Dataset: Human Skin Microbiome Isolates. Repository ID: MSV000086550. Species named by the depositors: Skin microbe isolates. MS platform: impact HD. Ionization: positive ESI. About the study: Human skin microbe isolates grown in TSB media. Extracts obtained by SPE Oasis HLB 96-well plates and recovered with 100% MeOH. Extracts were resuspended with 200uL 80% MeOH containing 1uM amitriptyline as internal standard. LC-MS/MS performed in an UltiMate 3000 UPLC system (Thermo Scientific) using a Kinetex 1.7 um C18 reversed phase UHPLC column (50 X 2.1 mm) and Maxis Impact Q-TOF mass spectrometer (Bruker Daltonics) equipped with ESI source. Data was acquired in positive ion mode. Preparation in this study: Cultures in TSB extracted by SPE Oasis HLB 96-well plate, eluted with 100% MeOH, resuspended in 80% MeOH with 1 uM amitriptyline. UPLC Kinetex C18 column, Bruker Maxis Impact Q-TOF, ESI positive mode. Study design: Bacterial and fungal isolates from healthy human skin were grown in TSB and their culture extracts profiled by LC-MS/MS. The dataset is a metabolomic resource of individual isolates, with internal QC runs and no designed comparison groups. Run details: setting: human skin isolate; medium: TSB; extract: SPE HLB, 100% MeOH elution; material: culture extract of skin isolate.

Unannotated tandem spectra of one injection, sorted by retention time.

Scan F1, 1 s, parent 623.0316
289.930   7%
331.942   11%
351.950   9%
393.963   23%
413.970   14%
415.966   13%
455.982   20%
457.979   8%
475.990   22%
477.984   40%
540.004   100%
541.006   10%
558.014   33%
623.032   93%

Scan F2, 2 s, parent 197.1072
70.026   52%
98.026   32%
98.941   12%
100.042   14%
106.975   9%
111.995   10%
124.082   59%
124.989   13%
132.930   14%
141.113   11%
153.040   11%
154.048   100%
169.110   36%
197.107   47%

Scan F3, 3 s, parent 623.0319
289.929   7%
331.942   12%
351.951   8%
393.962   21%
413.969   14%
415.965   13%
455.982   19%
457.979   6%
475.989   21%
477.984   37%
540.003   100%
541.007   8%
558.014   33%
623.031   92%

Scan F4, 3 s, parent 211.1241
70.026   64%
72.005   16%
86.060   13%
98.026   51%
104.981   9%
114.060   27%
116.981   10%
122.993   28%
134.995   21%
138.099   83%
154.048   100%
155.128   25%
183.126   51%
211.124   81%

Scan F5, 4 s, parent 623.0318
289.930   7%
331.942   12%
351.949   7%
393.963   21%
413.970   14%
415.966   14%
455.983   18%
457.977   6%
475.989   21%
477.984   35%
540.003   100%
541.006   8%
558.015   33%
623.031   94%

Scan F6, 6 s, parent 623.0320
289.929   7%
331.942   10%
351.950   8%
393.963   23%
413.970   13%
415.965   15%
455.982   19%
457.979   6%
475.989   22%
477.986   38%
540.004   100%
541.006   10%
558.015   33%
623.031   88%

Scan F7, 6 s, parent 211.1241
70.026   64%
86.061   25%
98.026   55%
104.981   25%
114.060   70%
122.993   38%
130.973   18%
134.995   40%
138.100   100%
153.039   24%
154.048   99%
155.128   16%
183.125   46%
211.123   89%

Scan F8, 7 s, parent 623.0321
289.930   7%
331.943   11%
351.950   8%
393.963   22%
413.969   15%
415.966   15%
455.982   18%
457.977   6%
475.989   22%
477.985   40%
540.004   100%
541.005   10%
558.015   31%
623.032   90%

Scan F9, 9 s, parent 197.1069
70.026   37%
72.042   8%
98.026   31%
98.942   9%
124.083   37%
124.989   11%
132.930   15%
137.045   9%
141.111   19%
150.942   10%
153.039   11%
154.047   100%
169.110   27%
197.107   32%

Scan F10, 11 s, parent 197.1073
70.026   42%
72.043   14%
98.026   33%
98.942   11%
100.043   8%
111.994   9%
124.082   34%
132.929   10%
141.111   16%
150.944   11%
153.039   15%
154.048   100%
169.109   24%
197.108   28%

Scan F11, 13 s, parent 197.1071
70.026   42%
72.042   15%
98.026   41%
114.916   13%
124.082   65%
124.989   14%
132.929   42%
141.110   30%
142.926   21%
150.942   20%
153.040   26%
154.047   100%
169.110   28%
197.107   38%

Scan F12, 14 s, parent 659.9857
122.896   7%
177.037   7%
191.055   100%
192.061   7%
193.013   6%
200.020   6%
207.030   45%
219.063   24%
235.038   15%
240.950   5%
256.925   6%
327.041   5%
333.003   8%
359.153   14%

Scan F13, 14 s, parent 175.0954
70.026   100%
72.042   4%
82.962   5%
100.975   13%
102.992   6%
114.993   8%
116.040   14%
118.055   19%
118.989   11%
121.000   5%
130.069   16%
133.007   5%
137.000   7%
151.018   8%

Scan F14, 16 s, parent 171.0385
70.027   9%
84.046   18%
94.030   7%
106.033   6%
110.040   12%
112.041   4%
123.035   4%
124.043   17%
125.047   6%
134.031   100%
135.034   17%
152.043   23%
169.051   5%
171.039   77%

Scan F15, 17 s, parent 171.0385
70.028   5%
80.014   5%
81.023   4%
84.045   5%
96.047   5%
106.033   9%
110.040   7%
124.047   5%
134.031   100%
135.036   10%
152.044   18%
153.045   5%
155.035   6%
171.039   53%

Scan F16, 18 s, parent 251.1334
98.026   12%
110.039   44%
125.041   23%
166.036   4%
167.093   40%
178.111   15%
194.107   12%
195.091   100%
251.133   9%

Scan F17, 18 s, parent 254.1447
98.026   12%
125.041   24%
167.093   41%
194.107   12%
195.091   100%
196.095   7%
254.145   9%

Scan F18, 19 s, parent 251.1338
70.026   4%
98.026   13%
110.039   58%
122.066   4%
125.041   24%
166.036   5%
166.109   4%
167.094   44%
178.111   18%
194.107   14%
195.091   100%
223.136   5%
232.136   11%
251.134   10%

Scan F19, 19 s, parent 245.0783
70.026   6%
84.008   4%
125.041   47%
153.076   13%
181.074   100%
182.077   6%

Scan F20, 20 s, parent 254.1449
98.026   12%
125.041   23%
166.109   4%
167.093   47%
194.107   15%
195.091   100%
196.094   7%
254.145   11%

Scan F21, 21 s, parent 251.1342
70.026   4%
98.026   11%
110.039   36%
122.066   4%
125.041   23%
166.109   4%
167.093   42%
178.110   12%
194.107   16%
195.091   100%
196.095   4%
232.136   9%
251.133   8%

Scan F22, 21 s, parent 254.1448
98.026   12%
125.041   22%
166.109   4%
167.094   43%
194.107   16%
195.091   100%
196.095   7%
254.145   11%

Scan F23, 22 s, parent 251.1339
70.026   4%
98.026   13%
110.039   28%
125.041   23%
166.109   5%
167.093   47%
178.111   10%
194.107   16%
195.091   100%
196.095   4%
232.136   6%
251.134   6%

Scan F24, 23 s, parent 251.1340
98.026   13%
110.039   18%
122.066   4%
125.041   25%
166.109   6%
167.093   50%
178.111   6%
194.107   19%
195.091   100%
196.094   4%

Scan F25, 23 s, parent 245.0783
125.041   50%
153.076   14%
181.074   100%
182.078   5%

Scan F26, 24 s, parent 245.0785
125.041   47%
153.076   14%
181.074   100%
182.077   6%

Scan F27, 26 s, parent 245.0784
125.041   50%
153.076   14%
181.074   100%
182.078   7%

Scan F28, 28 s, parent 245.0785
125.041   48%
153.076   13%
181.074   100%
182.078   6%

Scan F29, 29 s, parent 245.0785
125.041   46%
153.076   13%
181.074   100%
182.078   6%

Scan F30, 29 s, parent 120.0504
77.001   30%
91.020   62%
92.022   5%
95.016   12%
102.013   12%
103.021   100%
104.026   10%
105.013   16%
118.036   9%
120.051   15%

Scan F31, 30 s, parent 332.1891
88.077   11%
120.050   15%
125.041   7%
166.061   4%
181.074   100%
182.077   8%
245.078   5%

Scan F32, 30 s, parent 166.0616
77.001   6%
79.017   5%
91.019   10%
93.035   8%
103.021   93%
104.025   5%
120.050   100%
121.054   5%

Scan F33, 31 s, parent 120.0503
77.001   36%
78.005   7%
91.019   44%
92.021   4%
93.036   5%
95.014   17%
102.013   8%
103.021   100%
104.025   14%
105.011   7%
105.028   7%
118.034   20%
120.050   19%

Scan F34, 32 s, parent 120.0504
77.001   26%
91.020   30%
95.015   10%
102.014   7%
103.021   100%
104.025   9%
105.011   10%
117.025   4%
118.033   14%
120.051   16%

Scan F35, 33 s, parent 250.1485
84.045   9%
95.026   8%
110.039   100%
120.050   10%
125.042   12%
136.034   31%
158.056   11%
166.036   10%
167.094   22%
176.068   39%
178.110   32%
195.091   44%
214.124   32%
232.136   89%

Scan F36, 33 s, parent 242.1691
84.045   9%
86.061   5%
112.044   6%
113.003   6%
113.076   17%
125.041   32%
141.075   23%
152.117   11%
153.076   9%
181.074   100%
182.078   5%
197.143   14%
225.141   24%

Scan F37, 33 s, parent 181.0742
70.026   17%
83.025   4%
84.009   9%
93.010   6%
98.026   7%
110.039   25%
125.041   100%
126.045   5%
153.076   14%
181.074   86%

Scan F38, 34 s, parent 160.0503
115.023   20%
117.026   18%
130.036   100%
131.041   11%
132.052   28%
142.038   7%
143.045   33%
158.036   5%
160.050   39%

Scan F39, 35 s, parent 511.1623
203.058   25%
267.062   100%
268.065   18%
269.059   6%
270.177   6%

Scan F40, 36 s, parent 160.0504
115.023   21%
117.026   19%
130.036   100%
131.041   10%
132.052   26%
142.038   7%
143.045   30%
160.050   36%

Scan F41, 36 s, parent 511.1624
203.058   25%
267.062   100%
268.065   18%
269.060   5%
270.177   8%

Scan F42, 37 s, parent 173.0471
103.021   12%
128.020   17%
129.027   6%
130.036   100%
131.040   5%
133.024   5%
145.049   57%
146.033   11%
161.021   4%
173.047   62%

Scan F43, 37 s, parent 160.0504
115.023   23%
117.026   17%
130.036   100%
131.041   8%
132.052   26%
142.037   6%
143.045   30%
160.051   37%

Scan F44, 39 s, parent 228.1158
70.026   4%
85.004   24%
86.061   11%
96.047   13%
113.003   8%
113.076   64%
141.075   100%
142.079   5%
169.073   16%
211.087   14%

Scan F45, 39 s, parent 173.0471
103.021   13%
128.020   18%
129.028   5%
130.036   100%
131.039   6%
133.023   7%
145.049   58%
146.034   11%
161.021   4%
173.047   67%

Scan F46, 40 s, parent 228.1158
70.026   4%
84.044   5%
85.004   26%
86.061   11%
96.047   10%
113.003   9%
113.076   62%
141.075   100%
142.078   4%
169.073   15%
211.087   14%

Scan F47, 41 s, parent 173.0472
103.021   12%
128.020   19%
129.027   6%
130.036   100%
131.039   5%
133.024   6%
145.049   62%
146.033   11%
173.047   62%

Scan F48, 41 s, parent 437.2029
70.026   19%
86.061   15%
110.039   65%
136.048   74%
137.050   8%
156.051   95%
157.053   7%
201.103   11%
203.082   100%
204.086   11%
207.092   21%
235.092   8%
244.113   8%
437.208   27%

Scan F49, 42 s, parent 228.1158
70.026   5%
85.004   30%
86.060   10%
96.047   13%
113.003   9%
113.076   67%
141.075   100%
142.078   5%
169.073   17%
211.088   18%

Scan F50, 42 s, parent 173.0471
103.021   13%
128.020   22%
129.028   7%
130.036   100%
131.039   7%
133.024   5%
145.049   66%
146.034   12%
173.047   64%

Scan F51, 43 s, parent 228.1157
85.004   27%
86.061   11%
96.046   12%
113.003   9%
113.076   66%
124.046   4%
141.075   100%
142.078   5%
169.073   13%
211.087   15%

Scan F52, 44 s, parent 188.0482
91.020   7%
115.023   22%
117.037   10%
118.034   100%
119.038   5%
142.038   20%
143.045   50%
144.053   36%
146.033   65%
147.036   6%
170.036   18%
188.048   4%

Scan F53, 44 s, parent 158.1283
70.026   5%
82.944   6%
83.979   7%
92.986   17%
103.020   5%
115.022   23%
117.027   30%
130.036   100%
131.041   8%
132.052   23%
140.116   6%
142.038   6%
143.046   21%
158.129   11%

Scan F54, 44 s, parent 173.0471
103.021   13%
128.020   16%
129.027   6%
130.036   100%
131.040   7%
133.023   5%
145.049   62%
146.033   12%
173.047   68%

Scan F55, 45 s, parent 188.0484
91.019   23%
115.023   42%
116.028   6%
117.027   19%
118.034   100%
119.038   5%
142.038   26%
143.046   70%
144.053   22%
146.033   28%
170.036   9%

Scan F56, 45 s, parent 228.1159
85.004   24%
86.061   9%
96.047   10%
113.003   8%
113.076   58%
124.045   4%
141.075   100%
142.078   4%
169.073   16%
211.088   16%

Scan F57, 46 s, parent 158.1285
74.971   6%
92.987   17%
103.021   11%
111.997   8%
115.023   36%
116.020   7%
117.027   34%
130.036   100%
131.042   13%
132.052   32%
140.116   11%
142.039   14%
143.046   15%
158.130   8%

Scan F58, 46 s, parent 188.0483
91.019   23%
115.023   44%
116.029   8%
117.027   20%
118.034   100%
119.038   5%
142.038   26%
143.046   71%
144.053   23%
146.033   28%
170.036   9%

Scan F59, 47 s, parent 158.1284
83.979   8%
92.985   26%
103.022   7%
111.997   8%
115.023   28%
117.026   32%
118.032   8%
130.036   100%
131.041   12%
132.052   29%
140.116   8%
142.038   13%
143.045   26%
158.129   13%

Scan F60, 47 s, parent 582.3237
84.045   9%
129.037   5%
129.073   100%
130.077   8%
215.119   44%
216.122   6%
240.081   5%
240.117   19%
343.223   6%
351.157   7%
368.183   7%
465.241   7%
582.324   47%
